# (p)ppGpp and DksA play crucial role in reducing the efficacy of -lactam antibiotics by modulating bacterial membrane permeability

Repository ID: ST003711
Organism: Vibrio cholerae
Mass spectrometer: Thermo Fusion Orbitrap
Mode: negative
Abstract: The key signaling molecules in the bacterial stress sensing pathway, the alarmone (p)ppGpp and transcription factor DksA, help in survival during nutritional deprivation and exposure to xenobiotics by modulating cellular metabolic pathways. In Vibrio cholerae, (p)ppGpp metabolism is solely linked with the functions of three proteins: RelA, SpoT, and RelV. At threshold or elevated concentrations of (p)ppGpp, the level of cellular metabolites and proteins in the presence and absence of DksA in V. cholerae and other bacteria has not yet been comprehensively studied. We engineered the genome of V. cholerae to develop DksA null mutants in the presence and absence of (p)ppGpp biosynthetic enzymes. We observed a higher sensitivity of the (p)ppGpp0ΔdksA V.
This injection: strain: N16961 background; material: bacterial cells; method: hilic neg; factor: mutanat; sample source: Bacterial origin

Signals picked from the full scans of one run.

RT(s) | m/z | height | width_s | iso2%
1256 | 348.7680 | 1.2e4 | 87 | -
1256 | 460.6566 | 6.4e3 | 87 | -
1256 | 540.6628 | 5.6e3 | 48 | -
1258 | 420.7213 | 1.8e4 | 103 | -
1258 | 404.7470 | 1.0e4 | 82 | -
1258 | 378.7109 | 8.9e3 | 92 | -
1258 | 436.7526 | 8.1e3 | 71 | -
1258 | 108.0214 | 6.9e3 | 34 | -
1258 | 576.6578 | 6.9e3 | 41 | -
1258 | 92.9327 | 6.6e3 | 113 | -
1258 | 518.6806 | 5.7e3 | 74 | -
1258 | 74.9617 | 5.2e3 | 138 | -
1258 | 298.1565 | 4.9e3 | 12 | -
1260 | 248.8114 | 3.1e4 | 110 | -
1260 | 302.7808 | 2.0e4 | 78 | -
1260 | 322.8015 | 8.5e3 | 121 | -
1260 | 558.6337 | 7.5e3 | 71 | -
1260 | 97.0405 | 6.4e3 | 16 | -
1260 | 326.1107 | 4.7e3 | 9 | -
1260 | 578.6548 | 4.6e3 | 39 | -
1260 | 296.9012 | 4.6e3 | 14 | -
1262 | 306.7702 | 1.4e4 | 103 | -
1262 | 428.7916 | 9.4e3 | 99 | -
1262 | 420.7787 | 7.6e3 | 25 | -
1262 | 460.7140 | 7.3e3 | 73 | -
1262 | 542.6599 | 7.0e3 | 85 | -
1262 | 452.6438 | 6.4e3 | 62 | -
1262 | 458.7166 | 6.2e3 | 98 | -
1262 | 406.7446 | 5.6e3 | 90 | -
1262 | 136.9967 | 5.5e3 | 46 | -
1263 | 135.9208 | 4.5e4 | 34 | -
1263 | 478.6797 | 8.1e3 | 57 | -
1263 | 496.6333 | 7.8e3 | 73 | -
1263 | 502.7245 | 7.1e3 | 94 | -
1263 | 131.0712 | 4.9e3 | 99 | -
1265 | 134.8945 | 4.8e4 | 18 | -
1265 | 322.7441 | 3.0e4 | 108 | -
1265 | 230.8403 | 1.9e4 | 126 | -
1265 | 398.6741 | 1.3e4 | 94 | -
1265 | 243.0063 | 4.9e3 | 105 | -
1265 | 362.7368 | 4.9e3 | 82 | -
1267 | 286.8068 | 1.2e4 | 92 | -
1267 | 422.7188 | 1.0e4 | 99 | -
1267 | 402.7496 | 6.9e3 | 126 | -
1267 | 360.9907 | 5.2e3 | 16 | -
1267 | 574.6623 | 5.1e3 | 18 | -
1267 | 494.6365 | 5.0e3 | 25 | -
1267 | 459.0423 | 4.6e3 | 16 | -
1267 | 434.6720 | 4.5e3 | 39 | -
1269 | 136.9225 | 1.5e4 | 83 | -
1269 | 418.7240 | 1.4e4 | 89 | -
1269 | 178.8419 | 5.4e3 | 25 | -
1269 | 438.7500 | 4.6e3 | 27 | -
1270 | 324.7415 | 1.6e4 | 99 | -
1270 | 476.6881 | 6.9e3 | 7 | -
1270 | 450.6461 | 5.9e3 | 39 | -
1270 | 534.6461 | 5.7e3 | 34 | -
1272 | 320.8042 | 7.2e3 | 133 | -
1272 | 219.1755 | 5.5e3 | 83 | -
1272 | 468.2477 | 5.0e3 | 16 | -
1272 | 466.5912 | 4.8e3 | 30 | -
1272 | 556.6364 | 4.8e3 | 18 | -
1272 | 136.0403 | 4.7e3 | 57 | -
1272 | 136.9414 | 4.7e3 | 25 | -
1274 | 348.7863 | 8.5e3 | 106 | -
1274 | 416.8479 | 4.6e3 | 58 | -
1276 | 376.7134 | 9.4e3 | 80 | -
1276 | 666.4810 | 5.5e3 | 41 | -
1276 | 498.6487 | 5.3e3 | 18 | -
1276 | 326.7391 | 5.3e3 | 50 | -
1278 | 554.6101 | 8.1e3 | 74 | -
1278 | 169.8770 | 7.8e3 | 14 | -
1278 | 480.6772 | 7.2e3 | 94 | -
1278 | 518.6151 | 4.8e3 | 39 | -
1279 | 396.6767 | 2.0e4 | 101 | -
1279 | 496.6513 | 9.5e3 | 85 | -
1279 | 123.0562 | 4.6e3 | 12 | -
1281 | 117.9546 | 1.0e4 | 101 | -
1281 | 630.5218 | 5.9e3 | 46 | -
1281 | 534.5892 | 5.3e3 | 62 | -
1281 | 178.8420 | 4.6e3 | 35 | -
1283 | 380.7025 | 9.6e3 | 90 | -
1283 | 570.5839 | 8.2e3 | 43 | -
1283 | 225.1861 | 5.0e3 | 43 | -
1285 | 668.4780 | 7.3e3 | 35 | -
1285 | 550.6195 | 6.8e3 | 71 | -
1286 | 382.7000 | 7.2e3 | 57 | -
1286 | 476.6836 | 6.5e3 | 23 | -
1286 | 472.6641 | 5.1e3 | 28 | -
1286 | 180.8400 | 4.8e3 | 20 | -
1286 | 341.7500 | 4.5e3 | 32 | -
1288 | 320.7469 | 2.8e4 | 106 | -
1288 | 169.8767 | 6.3e3 | 14 | -
1290 | 284.8062 | 4.9e3 | 23 | -
1290 | 384.8835 | 4.9e3 | 46 | -
1290 | 326.1109 | 4.7e3 | 21 | -
1292 | 308.7675 | 6.3e3 | 115 | -
1292 | 574.5791 | 5.7e3 | 14 | -
1292 | 526.5751 | 5.6e3 | 12 | -
1292 | 566.5893 | 5.6e3 | 57 | -
